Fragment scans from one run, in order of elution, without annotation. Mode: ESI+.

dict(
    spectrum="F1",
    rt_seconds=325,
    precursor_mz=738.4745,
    mz=[133.0822, 615.4479, 735.3940, 735.5231, 735.5959, 735.9998, 736.3954, 736.5240, 738.4739],
    relInt=[3, 3, 100, 84, 3, 8, 38, 38, 72]
)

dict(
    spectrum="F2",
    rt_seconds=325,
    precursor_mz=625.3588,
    mz=[540.0032, 545.4020, 546.4047, 622.0287, 623.0299],
    relInt=[5, 30, 10, 100, 26]
)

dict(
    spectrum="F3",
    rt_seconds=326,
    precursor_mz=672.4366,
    mz=[89.0532, 133.0810, 177.1094, 589.4283, 590.4320, 591.4369, 669.9586, 670.3615, 670.4600, 672.4349],
    relInt=[3, 4, 4, 82, 27, 6, 11, 3, 7, 100]
)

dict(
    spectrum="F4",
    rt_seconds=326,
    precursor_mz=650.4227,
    mz=[133.0812, 337.1034, 647.3411, 647.4720, 648.3439, 648.4706, 650.4214],
    relInt=[3, 7, 100, 7, 40, 4, 44]
)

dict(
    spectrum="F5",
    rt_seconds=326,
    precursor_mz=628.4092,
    mz=[133.0797, 283.2626, 545.4012, 546.4052, 547.4071, 625.9273, 626.4340, 628.4084],
    relInt=[5, 3, 100, 32, 8, 4, 5, 92]
)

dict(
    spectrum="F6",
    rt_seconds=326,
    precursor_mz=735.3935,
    mz=[615.4454, 634.4602, 650.4240, 655.4962, 656.4982, 731.5373, 732.5142, 732.5793, 733.4836, 735.3931],
    relInt=[2, 1, 1, 2, 1, 1, 1, 1, 1, 100]
)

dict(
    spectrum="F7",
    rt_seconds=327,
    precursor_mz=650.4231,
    mz=[133.0813, 337.1042, 567.4424, 647.3416, 647.4706, 647.9409, 648.3441, 648.4713, 650.4219],
    relInt=[4, 7, 4, 100, 42, 4, 44, 22, 67]
)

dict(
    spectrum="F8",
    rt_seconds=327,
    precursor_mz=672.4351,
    mz=[117.0861, 133.0819, 589.4286, 590.4317, 591.4357, 669.5168, 669.9581, 670.4555, 672.4348],
    relInt=[3, 4, 88, 35, 5, 4, 7, 7, 100]
)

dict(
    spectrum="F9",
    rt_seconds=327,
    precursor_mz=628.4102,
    mz=[89.0537, 133.0820, 177.1093, 221.1381, 545.4025, 546.4056, 625.4838, 625.9312, 626.4309, 628.4083],
    relInt=[5, 11, 6, 3, 55, 22, 4, 5, 7, 100]
)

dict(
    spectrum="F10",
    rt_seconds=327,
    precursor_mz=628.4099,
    mz=[89.0540, 133.0816, 177.1101, 545.4033, 546.4063, 547.4107, 625.4895, 625.9316, 626.4317, 628.4080],
    relInt=[5, 7, 6, 31, 11, 3, 3, 6, 6, 100]
)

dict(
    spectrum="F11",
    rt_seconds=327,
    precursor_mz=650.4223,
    mz=[133.0810, 337.1028, 338.1082, 567.4482, 647.3410, 647.4698, 647.9415, 648.3453, 648.4726, 650.4223],
    relInt=[4, 12, 3, 3, 57, 100, 5, 24, 50, 80]
)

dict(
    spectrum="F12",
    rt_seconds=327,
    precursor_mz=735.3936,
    mz=[615.4443, 616.4465, 634.4575, 655.5031, 656.4949, 731.5305, 732.5394, 733.4609, 733.5342, 735.3941],
    relInt=[2, 1, 1, 1, 1, 2, 1, 1, 1, 100]
)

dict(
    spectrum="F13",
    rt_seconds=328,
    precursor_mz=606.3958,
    mz=[177.1090, 603.4449, 604.4465, 606.3958],
    relInt=[4, 100, 37, 61]
)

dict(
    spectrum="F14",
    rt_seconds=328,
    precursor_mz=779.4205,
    mz=[133.0825, 177.1072, 337.1053, 659.4759, 678.4786, 699.5207, 775.5522, 776.5492, 777.4802, 779.4211],
    relInt=[1, 1, 1, 1, 4, 1, 3, 2, 1, 100]
)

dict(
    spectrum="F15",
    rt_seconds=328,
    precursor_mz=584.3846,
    mz=[89.0532, 133.0804, 177.1064, 221.1369, 371.2222, 581.4589, 581.9053, 582.4065, 582.4626, 584.3832],
    relInt=[7, 9, 7, 3, 2, 5, 3, 3, 2, 100]
)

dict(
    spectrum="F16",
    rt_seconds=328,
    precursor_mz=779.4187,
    mz=[133.0816, 177.1080, 659.4627, 678.4795, 679.4882, 699.5218, 775.5544, 776.5526, 777.5383, 779.4198],
    relInt=[1, 2, 3, 4, 2, 1, 5, 3, 2, 100]
)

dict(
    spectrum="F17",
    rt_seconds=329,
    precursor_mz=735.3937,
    mz=[337.1018, 615.4421, 616.4475, 634.4564, 655.4982, 731.5260, 732.4990, 733.4524, 733.5284, 735.3929],
    relInt=[1, 2, 1, 2, 3, 4, 2, 1, 2, 100]
)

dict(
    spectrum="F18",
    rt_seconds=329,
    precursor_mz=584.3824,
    mz=[89.0531, 133.0804, 144.0735, 177.1078, 188.1022, 573.3895, 581.4639, 581.9042, 582.4057, 584.3823],
    relInt=[5, 7, 2, 2, 2, 3, 3, 2, 2, 100]
)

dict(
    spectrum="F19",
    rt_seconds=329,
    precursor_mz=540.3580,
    mz=[85.0979, 89.0539, 133.0816, 177.1087, 327.2006, 417.2386, 497.2728, 537.4409, 538.4365, 540.3550],
    relInt=[3, 14, 25, 10, 3, 7, 4, 6, 7, 100]
)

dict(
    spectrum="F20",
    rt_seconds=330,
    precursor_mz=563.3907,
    mz=[165.0848, 207.0968, 207.1338, 249.1426, 251.1256, 266.1457, 267.1546, 298.1367, 560.4196, 561.4170],
    relInt=[13, 19, 100, 15, 22, 14, 39, 45, 65, 18]
)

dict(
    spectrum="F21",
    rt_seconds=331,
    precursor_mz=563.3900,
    mz=[165.0854, 207.0963, 207.1332, 249.1426, 251.1248, 267.1546, 298.1378, 561.3802, 561.4089, 563.3848],
    relInt=[13, 24, 100, 13, 23, 22, 32, 12, 10, 57]
)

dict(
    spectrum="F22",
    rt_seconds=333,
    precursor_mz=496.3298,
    mz=[89.0526, 117.0824, 133.0802, 177.1099, 252.2586, 373.2134, 493.3169, 493.3470, 494.3304, 496.3308],
    relInt=[3, 3, 4, 5, 2, 3, 2, 3, 3, 100]
)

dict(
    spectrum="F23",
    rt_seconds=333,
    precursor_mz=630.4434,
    mz=[117.0862, 175.1266, 186.1208, 215.1424, 244.1645, 389.2538, 425.3782, 447.2956, 627.4384, 628.4258],
    relInt=[98, 55, 100, 87, 66, 40, 69, 45, 69, 43]
)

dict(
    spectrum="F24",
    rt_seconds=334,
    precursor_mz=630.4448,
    mz=[81.0246, 99.0729, 117.0851, 186.1202, 215.1442, 425.3424, 425.3732, 447.2947, 627.4477, 630.4455],
    relInt=[33, 37, 56, 100, 72, 51, 34, 35, 41, 42]
)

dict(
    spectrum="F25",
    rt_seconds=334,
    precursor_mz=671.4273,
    mz=[311.2909, 312.2969, 667.7998, 668.1201, 668.4194, 668.4660, 668.5139, 668.9529, 669.4540, 671.4271],
    relInt=[10, 4, 3, 3, 3, 3, 6, 4, 7, 100]
)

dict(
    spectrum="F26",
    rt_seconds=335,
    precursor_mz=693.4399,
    mz=[311.2941, 425.3792, 443.4006, 689.4810, 690.9469, 691.3687, 691.4354, 691.4805, 691.5423, 693.4414],
    relInt=[8, 8, 5, 4, 8, 6, 12, 16, 6, 100]
)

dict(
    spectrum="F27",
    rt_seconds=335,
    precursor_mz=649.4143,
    mz=[115.0707, 117.0850, 175.1284, 311.2914, 337.1035, 338.1042, 646.9352, 647.3365, 647.4461, 649.4136],
    relInt=[4, 4, 7, 18, 69, 18, 9, 4, 14, 100]
)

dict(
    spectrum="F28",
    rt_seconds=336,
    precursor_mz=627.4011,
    mz=[133.0813, 175.1283, 185.1160, 311.2956, 312.2945, 439.3564, 624.0368, 625.0491, 625.4321, 627.4017],
    relInt=[4, 3, 8, 11, 5, 6, 34, 3, 9, 100]
)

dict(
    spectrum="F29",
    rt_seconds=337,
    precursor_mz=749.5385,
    mz=[225.1817, 335.0625, 421.3521, 745.4493, 745.5319, 746.4533, 746.5310, 747.5080, 747.5520, 749.5389],
    relInt=[1, 1, 1, 1, 1, 1, 3, 3, 2, 100]
)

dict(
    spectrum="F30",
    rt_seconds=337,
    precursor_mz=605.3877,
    mz=[87.0374, 117.0831, 311.2931, 365.1373, 425.3519, 594.3965, 602.9129, 603.4069, 603.4778, 605.3867],
    relInt=[2, 2, 10, 3, 2, 2, 3, 6, 4, 100]
)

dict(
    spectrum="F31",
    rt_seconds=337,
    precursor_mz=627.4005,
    mz=[115.0718, 311.2958, 369.2242, 425.3414, 623.0347, 624.0310, 625.0370, 625.4099, 625.4529, 627.4017],
    relInt=[7, 8, 6, 6, 6, 53, 15, 6, 12, 100]
)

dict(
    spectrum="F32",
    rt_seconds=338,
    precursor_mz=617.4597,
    mz=[289.9447, 331.9536, 393.9702, 455.9801, 475.9934, 477.9865, 540.0057, 558.0145, 615.4277, 617.4597],
    relInt=[2, 3, 5, 3, 4, 6, 9, 4, 7, 100]
)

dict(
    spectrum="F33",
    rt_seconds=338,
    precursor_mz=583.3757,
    mz=[133.0808, 181.0530, 311.2938, 312.2976, 558.0146, 580.4182, 580.9038, 581.3936, 581.4241, 583.3734],
    relInt=[3, 2, 20, 5, 2, 4, 4, 5, 4, 100]
)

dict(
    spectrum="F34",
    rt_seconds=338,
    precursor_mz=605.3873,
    mz=[87.0367, 117.0862, 311.2921, 426.3408, 602.3147, 602.4290, 602.9033, 603.3918, 603.4595, 605.3888],
    relInt=[13, 15, 26, 8, 7, 12, 12, 19, 10, 100]
)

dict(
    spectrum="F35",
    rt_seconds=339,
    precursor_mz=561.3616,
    mz=[207.1351, 209.1507, 233.1133, 239.1535, 266.1496, 311.2940, 411.3604, 412.3739, 559.4017, 561.3619],
    relInt=[3, 4, 2, 2, 3, 11, 10, 2, 7, 100]
)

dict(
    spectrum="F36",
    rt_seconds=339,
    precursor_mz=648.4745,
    mz=[99.0747, 108.0815, 117.0857, 166.1248, 175.1312, 204.1535, 233.1711, 291.2126, 337.1046, 338.1082],
    relInt=[12, 35, 39, 17, 41, 20, 27, 24, 100, 14]
)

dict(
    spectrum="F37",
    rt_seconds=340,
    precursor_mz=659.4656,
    mz=[117.0846, 186.1213, 213.1077, 244.1636, 383.2054, 389.2521, 401.2150, 483.3722, 656.4080, 657.4899],
    relInt=[41, 71, 35, 41, 45, 35, 47, 35, 38, 100]
)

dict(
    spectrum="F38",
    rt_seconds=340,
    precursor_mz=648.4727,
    mz=[99.0747, 108.0805, 117.0862, 137.1019, 166.1243, 175.1298, 233.1732, 291.2130, 337.1036, 338.1092],
    relInt=[17, 30, 47, 22, 21, 56, 39, 17, 100, 17]
)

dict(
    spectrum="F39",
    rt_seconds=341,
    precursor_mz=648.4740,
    mz=[108.0818, 117.0855, 137.1014, 157.1180, 166.1260, 175.1296, 204.1489, 233.1726, 291.2090, 337.1042],
    relInt=[33, 56, 33, 17, 35, 50, 26, 43, 13, 100]
)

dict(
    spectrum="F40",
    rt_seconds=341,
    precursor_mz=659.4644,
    mz=[117.0866, 157.1007, 175.1298, 186.1211, 215.1426, 233.1753, 244.1613, 621.4180, 657.4902, 659.4690],
    relInt=[75, 42, 75, 64, 72, 40, 48, 40, 100, 39]
)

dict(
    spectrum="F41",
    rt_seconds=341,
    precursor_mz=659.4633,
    mz=[117.0855, 157.1004, 175.1306, 186.1215, 214.1352, 215.1424, 233.1735, 302.2018, 389.2493, 657.4870],
    relInt=[40, 39, 45, 100, 51, 56, 45, 39, 37, 86]
)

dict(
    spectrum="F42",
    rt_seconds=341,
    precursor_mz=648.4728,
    mz=[99.0756, 108.0800, 115.0695, 117.0845, 137.1016, 145.1183, 166.1245, 175.1312, 233.1726, 337.1057],
    relInt=[19, 48, 25, 53, 29, 40, 19, 56, 40, 100]
)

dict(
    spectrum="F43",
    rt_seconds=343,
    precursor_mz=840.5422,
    mz=[133.0801, 175.1319, 221.1338, 227.1793, 836.5801, 837.4721, 837.5861, 838.0688, 838.5714, 840.5424],
    relInt=[4, 3, 4, 3, 31, 4, 15, 11, 17, 100]
)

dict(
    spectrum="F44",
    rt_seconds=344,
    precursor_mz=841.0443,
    mz=[133.0790, 177.1093, 365.1285, 380.2915, 837.5855, 838.0687, 838.4525, 838.5640, 839.4031, 841.0460],
    relInt=[5, 4, 5, 4, 17, 10, 6, 17, 8, 100]
)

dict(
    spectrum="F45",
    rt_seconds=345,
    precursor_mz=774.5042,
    mz=[115.0692, 117.0866, 133.0818, 177.1122, 459.3252, 460.3241, 771.5455, 772.0267, 772.5292, 774.5029],
    relInt=[2, 3, 4, 2, 7, 3, 2, 10, 14, 100]
)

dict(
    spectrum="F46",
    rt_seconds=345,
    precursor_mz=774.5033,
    mz=[166.0871, 177.1066, 409.2683, 459.3226, 467.3097, 496.3291, 771.5559, 772.0291, 772.5258, 774.5018],
    relInt=[2, 2, 2, 2, 2, 2, 4, 12, 16, 100]
)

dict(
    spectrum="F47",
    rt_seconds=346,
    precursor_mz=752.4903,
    mz=[133.0817, 144.0745, 177.1086, 188.1082, 199.1266, 221.1365, 749.5292, 750.0090, 750.5151, 752.4905],
    relInt=[3, 2, 2, 2, 2, 2, 2, 7, 7, 100]
)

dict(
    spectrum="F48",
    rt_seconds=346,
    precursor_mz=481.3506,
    mz=[109.0864, 123.0996, 151.1103, 163.0700, 235.2030, 291.1964, 384.3216, 455.3258, 479.3521, 481.3490],
    relInt=[2, 2, 3, 2, 3, 2, 3, 2, 29, 100]
)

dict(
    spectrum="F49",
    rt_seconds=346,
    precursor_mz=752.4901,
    mz=[89.0506, 133.0823, 166.0888, 719.4893, 741.5035, 749.4008, 749.4564, 750.0067, 750.5126, 752.4902],
    relInt=[2, 2, 2, 2, 2, 2, 1, 12, 11, 100]
)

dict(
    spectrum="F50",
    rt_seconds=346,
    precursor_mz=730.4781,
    mz=[89.0528, 117.0890, 133.0784, 177.1097, 188.1011, 719.4814, 719.9728, 728.0018, 728.5010, 730.4775],
    relInt=[2, 1, 2, 3, 2, 2, 1, 10, 7, 100]
)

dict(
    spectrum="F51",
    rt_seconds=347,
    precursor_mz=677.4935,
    mz=[99.0749, 108.0807, 117.0863, 175.1306, 204.1524, 233.1727, 291.2169, 337.1041, 365.1355, 675.4457],
    relInt=[20, 25, 45, 66, 37, 45, 20, 43, 100, 24]
)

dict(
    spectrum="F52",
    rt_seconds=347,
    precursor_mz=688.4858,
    mz=[117.0872, 133.0811, 157.0977, 175.1297, 186.1205, 215.1446, 244.1647, 273.1839, 686.4517, 686.9526],
    relInt=[26, 20, 19, 28, 21, 21, 21, 18, 100, 64]
)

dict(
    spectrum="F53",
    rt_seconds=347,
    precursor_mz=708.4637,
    mz=[89.0528, 133.0822, 188.1005, 221.1371, 365.1327, 366.1404, 697.4617, 705.9847, 706.4871, 708.4647],
    relInt=[2, 4, 2, 2, 5, 2, 2, 9, 9, 100]
)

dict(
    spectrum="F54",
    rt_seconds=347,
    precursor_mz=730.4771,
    mz=[89.0526, 117.0879, 133.0816, 166.0883, 177.1097, 697.4685, 727.5146, 727.9954, 728.4991, 730.4772],
    relInt=[2, 1, 2, 2, 2, 2, 2, 10, 8, 100]
)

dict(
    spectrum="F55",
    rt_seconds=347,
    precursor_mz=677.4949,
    mz=[115.0713, 117.0870, 137.1028, 166.1245, 175.1298, 204.1533, 233.1735, 262.1949, 337.1057, 365.1351],
    relInt=[26, 60, 27, 27, 63, 32, 57, 24, 29, 100]
)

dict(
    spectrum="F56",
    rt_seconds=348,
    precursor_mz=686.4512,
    mz=[117.0860, 186.1208, 215.1433, 233.1747, 244.1641, 273.1847, 505.3300, 683.9736, 684.4736, 686.4507],
    relInt=[4, 4, 4, 3, 3, 3, 3, 10, 9, 100]
)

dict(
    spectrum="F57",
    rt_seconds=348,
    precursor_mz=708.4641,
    mz=[133.0823, 175.1305, 177.1110, 188.1006, 365.1336, 705.3872, 705.4602, 705.9815, 706.4833, 708.4632],
    relInt=[2, 2, 3, 2, 9, 2, 2, 10, 9, 100]
)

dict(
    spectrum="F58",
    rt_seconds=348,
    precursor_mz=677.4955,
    mz=[108.0809, 117.0859, 137.1014, 157.1179, 166.1246, 175.1302, 204.1513, 233.1738, 337.1027, 365.1352],
    relInt=[64, 71, 51, 35, 33, 100, 38, 75, 73, 94]
)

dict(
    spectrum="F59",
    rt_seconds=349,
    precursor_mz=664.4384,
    mz=[89.0525, 117.0846, 133.0825, 177.1085, 221.1349, 653.9454, 661.3607, 661.9604, 662.4493, 664.4377],
    relInt=[2, 1, 3, 3, 1, 1, 1, 9, 10, 100]
)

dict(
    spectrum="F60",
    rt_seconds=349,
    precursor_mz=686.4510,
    mz=[117.0849, 133.0813, 175.1301, 185.1108, 186.1196, 215.1431, 233.1785, 683.9711, 684.4755, 686.4500],
    relInt=[4, 3, 4, 3, 5, 6, 3, 7, 6, 100]
)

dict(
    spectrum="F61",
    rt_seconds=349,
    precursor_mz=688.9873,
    mz=[115.0708, 117.0857, 175.1296, 185.1133, 186.1213, 214.1329, 215.1427, 686.4503, 686.9514, 687.4520],
    relInt=[3, 4, 4, 3, 6, 3, 3, 100, 74, 31]
)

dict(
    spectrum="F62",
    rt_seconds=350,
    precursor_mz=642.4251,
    mz=[89.0538, 101.0547, 108.0809, 117.0854, 133.0807, 175.1282, 233.1708, 639.9457, 640.4465, 642.4230],
    relInt=[3, 4, 3, 4, 4, 3, 3, 4, 4, 100]
)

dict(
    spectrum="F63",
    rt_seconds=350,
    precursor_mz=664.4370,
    mz=[87.0369, 117.0853, 133.0806, 177.1067, 233.1736, 631.9401, 661.3625, 661.9571, 662.4382, 664.4374],
    relInt=[2, 2, 2, 2, 2, 2, 4, 9, 11, 100]
)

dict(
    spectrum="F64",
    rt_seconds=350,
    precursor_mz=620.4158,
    mz=[177.1096, 393.9711, 413.9757, 475.9926, 477.9892, 540.0033, 558.0176, 617.9337, 618.4371, 620.4107],
    relInt=[3, 3, 5, 5, 7, 22, 7, 4, 5, 100]
)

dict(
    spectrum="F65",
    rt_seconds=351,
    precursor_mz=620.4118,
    mz=[177.1093, 393.9672, 455.9892, 477.9884, 540.0063, 558.0106, 609.4180, 617.9324, 618.4351, 620.4106],
    relInt=[3, 3, 3, 4, 12, 5, 3, 6, 6, 100]
)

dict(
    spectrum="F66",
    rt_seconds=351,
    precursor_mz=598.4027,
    mz=[89.0541, 133.0825, 177.1093, 221.1338, 515.3923, 516.3939, 587.4086, 595.9202, 596.4198, 598.3967],
    relInt=[6, 5, 3, 2, 7, 3, 2, 3, 4, 100]
)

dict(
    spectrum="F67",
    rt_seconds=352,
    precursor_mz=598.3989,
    mz=[89.0528, 133.0812, 177.1117, 515.3959, 516.3947, 587.4086, 587.8997, 595.9145, 596.4184, 598.3969],
    relInt=[1, 3, 2, 3, 1, 2, 1, 3, 3, 100]
)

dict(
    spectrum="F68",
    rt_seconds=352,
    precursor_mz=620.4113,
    mz=[331.9516, 393.9708, 413.9777, 455.9891, 475.9915, 477.9876, 540.0060, 558.0140, 618.4348, 620.4111],
    relInt=[8, 8, 8, 6, 9, 9, 45, 15, 6, 100]
)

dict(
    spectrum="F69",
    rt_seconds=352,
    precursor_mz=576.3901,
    mz=[89.0542, 133.0816, 155.0957, 177.1089, 199.1238, 565.3928, 565.8950, 573.9112, 574.4080, 576.3853],
    relInt=[4, 5, 2, 4, 2, 2, 3, 2, 3, 100]
)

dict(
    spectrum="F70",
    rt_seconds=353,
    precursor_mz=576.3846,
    mz=[89.0532, 133.0830, 144.0716, 155.0967, 177.1113, 221.1364, 565.8987, 573.9078, 574.4141, 576.3843],
    relInt=[3, 3, 2, 2, 2, 2, 1, 2, 2, 100]
)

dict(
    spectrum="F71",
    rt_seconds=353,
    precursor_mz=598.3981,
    mz=[89.0535, 177.1088, 515.3925, 516.3978, 587.4125, 595.4164, 595.4991, 595.9169, 596.4225, 598.3973],
    relInt=[2, 4, 6, 3, 2, 2, 3, 4, 3, 100]
)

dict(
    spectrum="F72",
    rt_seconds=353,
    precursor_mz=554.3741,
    mz=[89.0531, 133.0821, 177.1102, 277.2139, 471.3665, 472.3721, 543.3804, 551.6298, 552.3951, 554.3716],
    relInt=[3, 4, 5, 4, 15, 10, 2, 3, 2, 100]
)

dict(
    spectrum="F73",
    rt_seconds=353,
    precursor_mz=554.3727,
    mz=[89.0543, 133.0837, 239.2349, 295.2254, 471.3644, 472.3691, 551.6291, 552.3916, 552.6431, 554.3718],
    relInt=[3, 3, 2, 2, 28, 10, 4, 2, 2, 100]
)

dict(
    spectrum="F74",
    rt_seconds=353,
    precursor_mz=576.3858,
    mz=[97.0941, 188.1001, 210.1153, 277.2136, 283.1729, 295.2250, 565.3932, 573.9084, 574.4117, 576.3839],
    relInt=[2, 2, 2, 3, 3, 2, 2, 3, 3, 100]
)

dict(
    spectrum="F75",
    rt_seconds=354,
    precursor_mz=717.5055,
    mz=[81.0246, 117.0851, 157.0992, 175.1281, 186.1210, 215.1456, 302.2084, 389.2507, 505.3300, 715.5261],
    relInt=[40, 74, 45, 54, 40, 72, 51, 44, 49, 100]
)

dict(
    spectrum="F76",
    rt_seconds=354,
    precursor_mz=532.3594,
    mz=[89.0535, 133.0813, 177.1122, 239.1474, 449.3875, 450.3889, 521.3639, 529.2780, 529.8722, 532.3579],
    relInt=[5, 7, 3, 3, 7, 5, 2, 3, 2, 100]
)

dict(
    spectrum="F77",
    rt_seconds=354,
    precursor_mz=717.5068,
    mz=[117.0857, 157.0997, 186.1212, 215.1429, 233.1722, 244.1650, 273.1864, 447.2977, 621.4174, 715.5215],
    relInt=[59, 47, 100, 79, 51, 81, 74, 44, 48, 46]
)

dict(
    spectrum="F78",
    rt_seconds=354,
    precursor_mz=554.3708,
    mz=[177.1109, 239.2355, 277.2214, 295.2255, 296.2281, 471.3662, 472.3678, 473.3717, 551.6362, 554.3712],
    relInt=[5, 4, 8, 11, 4, 100, 37, 7, 9, 87]
)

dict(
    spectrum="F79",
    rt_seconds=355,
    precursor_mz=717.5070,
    mz=[117.0870, 157.0997, 175.1289, 186.1217, 215.1440, 233.1740, 244.1664, 273.1907, 447.2893, 715.5332],
    relInt=[80, 60, 53, 96, 100, 59, 81, 54, 57, 41]
)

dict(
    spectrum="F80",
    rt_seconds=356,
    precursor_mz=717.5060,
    mz=[99.0745, 115.0705, 117.0869, 175.1304, 186.1206, 215.1418, 233.1730, 244.1651, 302.2057, 447.2969],
    relInt=[42, 53, 77, 49, 94, 94, 54, 100, 48, 57]
)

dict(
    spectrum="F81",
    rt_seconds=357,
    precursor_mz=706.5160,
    mz=[99.0755, 117.0860, 137.1042, 166.1248, 175.1290, 204.1498, 233.1728, 262.1915, 291.2157, 365.1349],
    relInt=[40, 51, 46, 42, 100, 58, 79, 48, 37, 51]
)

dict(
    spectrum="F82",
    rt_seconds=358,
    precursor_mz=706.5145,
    mz=[108.0792, 115.0711, 117.0859, 137.1023, 157.1213, 175.1294, 233.1746, 262.1923, 365.1353, 703.5341],
    relInt=[61, 43, 61, 63, 29, 100, 76, 28, 77, 27]
)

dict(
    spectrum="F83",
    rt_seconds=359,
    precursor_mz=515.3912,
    mz=[98.0926, 123.1115, 261.1455, 347.1766, 403.2400, 454.4156, 459.2985, 460.3029, 513.4104, 515.3922],
    relInt=[4, 3, 4, 14, 4, 3, 9, 4, 9, 100]
)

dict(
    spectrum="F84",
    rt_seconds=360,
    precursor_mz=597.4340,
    mz=[451.3728, 515.3918, 516.3947, 517.3953, 597.4333],
    relInt=[2, 53, 15, 3, 100]
)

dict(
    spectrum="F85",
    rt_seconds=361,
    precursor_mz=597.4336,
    mz=[451.3750, 515.3917, 516.3956, 517.3959, 597.4341],
    relInt=[2, 43, 11, 2, 100]
)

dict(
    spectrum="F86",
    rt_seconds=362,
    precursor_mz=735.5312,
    mz=[99.0732, 108.0815, 117.0866, 137.1022, 175.1298, 204.1517, 233.1735, 262.1945, 291.2136, 733.5432],
    relInt=[9, 13, 19, 8, 33, 10, 24, 11, 9, 100]
)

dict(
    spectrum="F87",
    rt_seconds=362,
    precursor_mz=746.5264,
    mz=[117.0863, 175.1293, 186.1211, 215.1416, 233.1724, 244.1646, 273.1873, 291.2150, 389.2517, 679.4567],
    relInt=[100, 53, 77, 98, 51, 86, 86, 45, 58, 53]
)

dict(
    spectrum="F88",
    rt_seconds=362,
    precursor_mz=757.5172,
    mz=[115.0742, 117.0862, 166.1248, 175.1304, 233.1728, 445.2219, 754.6273, 755.4258, 755.5494, 757.5192],
    relInt=[3, 8, 5, 9, 3, 4, 3, 3, 9, 100]
)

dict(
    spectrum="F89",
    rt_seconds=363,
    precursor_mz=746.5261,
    mz=[115.0713, 117.0860, 175.1300, 186.1198, 215.1437, 233.1744, 244.1644, 273.1876, 302.2044, 447.2922],
    relInt=[41, 69, 67, 92, 72, 42, 100, 74, 54, 46]
)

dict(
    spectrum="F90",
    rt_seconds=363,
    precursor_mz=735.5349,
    mz=[108.0803, 115.0703, 117.0860, 137.1026, 175.1299, 204.1520, 233.1744, 262.1956, 291.2148, 733.5408],
    relInt=[66, 34, 86, 52, 100, 45, 87, 56, 60, 56]
)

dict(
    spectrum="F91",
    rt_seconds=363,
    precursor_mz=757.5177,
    mz=[101.0918, 115.0715, 117.0864, 175.1305, 233.1715, 291.2172, 753.5056, 754.4590, 755.5562, 757.5165],
    relInt=[5, 4, 9, 8, 4, 3, 3, 3, 8, 100]
)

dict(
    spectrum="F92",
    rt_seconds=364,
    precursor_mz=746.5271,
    mz=[117.0865, 175.1297, 186.1216, 215.1425, 233.1750, 244.1641, 273.1858, 302.2080, 389.2540, 679.4586],
    relInt=[57, 47, 100, 84, 42, 61, 70, 48, 43, 45]
)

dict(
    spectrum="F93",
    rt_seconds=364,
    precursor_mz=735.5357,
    mz=[99.0748, 108.0809, 117.0854, 137.1021, 166.1242, 175.1304, 204.1531, 233.1735, 262.1954, 291.2162],
    relInt=[26, 38, 55, 28, 27, 100, 38, 91, 55, 35]
)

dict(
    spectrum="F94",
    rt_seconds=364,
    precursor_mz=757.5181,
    mz=[99.0737, 117.0850, 137.1053, 157.1202, 175.1284, 233.1762, 754.5393, 755.5600, 755.5908, 757.5182],
    relInt=[3, 5, 3, 2, 5, 4, 2, 5, 5, 100]
)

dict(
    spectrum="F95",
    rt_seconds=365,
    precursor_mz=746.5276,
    mz=[117.0866, 175.1297, 186.1212, 215.1445, 233.1729, 244.1649, 273.1845, 302.2065, 447.2951, 505.3364],
    relInt=[56, 58, 100, 95, 63, 96, 78, 62, 62, 60]
)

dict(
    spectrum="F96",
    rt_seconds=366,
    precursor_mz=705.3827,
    mz=[101.0544, 207.1281, 365.1353, 585.4384, 625.4938, 626.4954, 701.5322, 703.4614, 703.5400, 705.3828],
    relInt=[9, 4, 20, 3, 4, 3, 2, 3, 3, 100]
)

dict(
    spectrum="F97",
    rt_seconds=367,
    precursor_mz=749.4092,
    mz=[117.0879, 157.0992, 175.1294, 186.1216, 215.1432, 244.1634, 302.2064, 389.2503, 563.3830, 749.4095],
    relInt=[13, 6, 9, 15, 10, 9, 7, 6, 6, 100]
)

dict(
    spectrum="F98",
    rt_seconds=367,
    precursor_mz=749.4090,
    mz=[81.0234, 117.0879, 186.1212, 215.1428, 233.1716, 273.1871, 389.2539, 447.2930, 621.4148, 749.4096],
    relInt=[4, 5, 7, 6, 3, 4, 4, 4, 3, 100]
)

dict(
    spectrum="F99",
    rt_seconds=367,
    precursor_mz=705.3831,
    mz=[177.1134, 265.1684, 365.1350, 366.1339, 585.4354, 625.4893, 626.4973, 703.4774, 703.5400, 705.3849],
    relInt=[3, 3, 26, 6, 3, 8, 5, 3, 4, 100]
)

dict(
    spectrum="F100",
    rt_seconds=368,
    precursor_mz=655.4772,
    mz=[108.0779, 137.1051, 157.1167, 291.2152, 337.1017, 338.1125, 339.1157, 509.4143, 653.5028, 655.4755],
    relInt=[2, 2, 1, 2, 15, 10, 2, 2, 4, 100]
)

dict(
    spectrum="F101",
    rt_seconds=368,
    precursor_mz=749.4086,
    mz=[81.0229, 117.0857, 175.1310, 186.1211, 273.1843, 629.4637, 669.5132, 745.5123, 746.5352, 749.4086],
    relInt=[3, 4, 3, 5, 3, 3, 3, 4, 3, 100]
)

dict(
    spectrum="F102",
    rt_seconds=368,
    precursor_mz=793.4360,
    mz=[233.1774, 673.4813, 692.4998, 713.5396, 714.5370, 789.5701, 790.5894, 791.4579, 791.5754, 793.4341],
    relInt=[2, 3, 3, 2, 1, 4, 4, 1, 3, 100]
)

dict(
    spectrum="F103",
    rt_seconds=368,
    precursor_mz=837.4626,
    mz=[133.0870, 177.1136, 717.4995, 736.5524, 757.5703, 784.2002, 833.6293, 834.5930, 835.4077, 837.4626],
    relInt=[2, 3, 2, 2, 4, 3, 2, 3, 2, 100]
)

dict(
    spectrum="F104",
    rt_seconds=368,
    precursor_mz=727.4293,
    mz=[87.0381, 117.0855, 157.1201, 233.1731, 647.4705, 648.4753, 649.4777, 724.5478, 725.4964, 725.5546],
    relInt=[10, 5, 5, 4, 100, 37, 10, 4, 6, 4]
)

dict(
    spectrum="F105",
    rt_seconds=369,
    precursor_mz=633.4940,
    mz=[117.0875, 187.0933, 197.2260, 245.1370, 255.2679, 269.2473, 313.3087, 554.4683, 559.4229, 631.4560],
    relInt=[18, 100, 23, 18, 32, 16, 71, 19, 17, 17]
)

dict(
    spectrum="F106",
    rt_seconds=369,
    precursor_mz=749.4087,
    mz=[117.0900, 175.1294, 186.1200, 233.1705, 273.1877, 669.5082, 745.5510, 746.5446, 747.5715, 749.4091],
    relInt=[3, 3, 2, 2, 2, 4, 6, 4, 3, 100]
)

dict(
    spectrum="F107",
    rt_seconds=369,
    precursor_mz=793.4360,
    mz=[137.1032, 247.1595, 337.1005, 673.4825, 692.4977, 713.5336, 714.5353, 789.5606, 791.5443, 793.4341],
    relInt=[2, 2, 2, 5, 3, 3, 2, 4, 2, 100]
)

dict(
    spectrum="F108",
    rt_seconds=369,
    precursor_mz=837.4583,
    mz=[175.1259, 736.5291, 833.5811, 833.6489, 834.4890, 834.5504, 834.6127, 835.5369, 835.5922, 837.4608],
    relInt=[3, 5, 2, 2, 2, 2, 2, 2, 3, 100]
)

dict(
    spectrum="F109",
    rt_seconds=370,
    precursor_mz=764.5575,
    mz=[99.0737, 108.0805, 115.0698, 117.0856, 137.1047, 166.1243, 175.1289, 204.1513, 233.1724, 262.1932],
    relInt=[29, 35, 47, 95, 27, 35, 59, 56, 100, 27]
)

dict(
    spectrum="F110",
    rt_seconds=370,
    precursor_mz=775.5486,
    mz=[117.0863, 175.1302, 186.1220, 215.1425, 244.1608, 447.2932, 563.3729, 679.4583, 691.4996, 692.5052],
    relInt=[81, 73, 48, 70, 88, 41, 56, 46, 100, 90]
)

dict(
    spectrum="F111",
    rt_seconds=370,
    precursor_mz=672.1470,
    mz=[108.0803, 117.0862, 137.1023, 157.1183, 175.1309, 195.7999, 215.1458, 233.1715, 273.1870, 389.2476],
    relInt=[100, 78, 57, 47, 63, 38, 60, 37, 42, 39]
)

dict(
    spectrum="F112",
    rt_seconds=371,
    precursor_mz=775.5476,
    mz=[117.0863, 175.1295, 186.1225, 215.1438, 244.1604, 273.1833, 505.3324, 563.3806, 691.4937, 692.5061],
    relInt=[100, 62, 96, 64, 78, 57, 49, 44, 74, 69]
)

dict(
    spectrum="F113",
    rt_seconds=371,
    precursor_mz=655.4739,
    mz=[108.0799, 175.1326, 337.1030, 338.1072, 339.1107, 411.3561, 509.4173, 652.4876, 653.4996, 655.4760],
    relInt=[2, 2, 14, 18, 2, 3, 3, 2, 3, 100]
)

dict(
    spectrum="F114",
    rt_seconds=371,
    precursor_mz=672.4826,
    mz=[99.0745, 108.0818, 117.0855, 137.1023, 157.1193, 166.1258, 175.1286, 195.1467, 233.1725, 447.2886],
    relInt=[53, 50, 100, 67, 38, 44, 87, 57, 88, 46]
)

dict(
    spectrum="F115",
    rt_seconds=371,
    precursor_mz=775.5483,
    mz=[117.0862, 157.1001, 175.1296, 186.1219, 215.1442, 244.1657, 273.1850, 563.3798, 691.4940, 737.4988],
    relInt=[58, 36, 45, 100, 52, 65, 49, 51, 37, 39]
)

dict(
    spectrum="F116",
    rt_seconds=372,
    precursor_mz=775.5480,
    mz=[117.0870, 175.1295, 186.1201, 215.1432, 244.1634, 273.1868, 447.2923, 505.3322, 563.3764, 621.4173],
    relInt=[84, 63, 100, 76, 81, 71, 60, 59, 62, 53]
)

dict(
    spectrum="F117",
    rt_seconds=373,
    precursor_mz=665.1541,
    mz=[87.0386, 99.0737, 108.0800, 115.0697, 117.0864, 137.1024, 157.1192, 166.1232, 175.1287, 233.1724],
    relInt=[16, 29, 60, 30, 100, 35, 16, 33, 64, 49]
)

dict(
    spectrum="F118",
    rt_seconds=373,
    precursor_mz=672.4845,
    mz=[99.0738, 108.0806, 117.0869, 137.1020, 157.1217, 175.1310, 195.1449, 215.1478, 233.1743, 291.2129],
    relInt=[37, 47, 100, 36, 33, 60, 37, 44, 82, 33]
)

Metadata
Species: Homo sapiens
MS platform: maXis
Study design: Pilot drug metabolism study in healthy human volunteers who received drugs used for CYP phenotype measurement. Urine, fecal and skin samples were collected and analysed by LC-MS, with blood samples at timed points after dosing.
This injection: material: skin; clinical group: healthy
Project: DrugMetabolism
